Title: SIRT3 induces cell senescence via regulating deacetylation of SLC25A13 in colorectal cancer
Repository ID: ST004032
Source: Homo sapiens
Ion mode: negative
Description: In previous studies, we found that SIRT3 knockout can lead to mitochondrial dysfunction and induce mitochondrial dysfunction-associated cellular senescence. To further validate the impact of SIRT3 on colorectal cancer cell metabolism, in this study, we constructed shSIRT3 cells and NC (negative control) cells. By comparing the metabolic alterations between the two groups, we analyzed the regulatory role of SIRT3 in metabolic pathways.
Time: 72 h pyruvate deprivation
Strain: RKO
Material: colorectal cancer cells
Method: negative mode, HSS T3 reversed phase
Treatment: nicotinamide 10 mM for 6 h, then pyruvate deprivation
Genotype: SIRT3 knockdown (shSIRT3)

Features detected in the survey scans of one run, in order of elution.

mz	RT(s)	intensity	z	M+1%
186.112	531	1.7e6	-	-
312.071	531	8.2e5	-	-
497.333	531	4.8e5	-	-
514.323	531	4.0e5	-	-
187.927	531	3.4e5	-	-
92.927	531	3.3e5	-	-
310.949	531	3.1e5	-	-
177.911	531	2.5e5	-	-
254.914	531	2.4e5	-	-
281.933	531	2.4e5	-	-
145.940	531	2.1e5	-	-
324.898	531	2.1e5	-	-
332.930	531	1.8e5	-	-
412.873	531	1.7e5	-	-
315.191	531	1.7e5	-	-
128.016	532	1.8e6	-	-
101.023	532	1.7e6	-	-
317.936	532	7.6e5	-	-
178.049	532	7.4e5	-	-
172.006	532	4.3e5	-	-
309.941	532	4.0e5	-	-
410.873	532	3.5e5	-	-
209.065	532	2.4e5	-	-
233.005	532	2.4e5	-	-
273.947	532	2.4e5	-	-
305.946	532	2.0e5	-	-
351.916	532	1.8e5	-	-
334.927	532	1.7e5	-	-
135.049	532	1.5e5	-	-
169.990	533	6.3e5	-	-
236.929	533	2.1e5	-	-
262.948	533	1.8e5	-	-
159.028	533	1.8e5	-	-
240.050	534	9.7e5	-	-
640.173	534	8.6e5	1	37
189.930	534	7.8e5	-	-
126.000	534	5.6e5	-	-
228.050	534	5.4e5	-	-
284.076	534	3.9e5	-	-
146.922	534	3.4e5	-	-
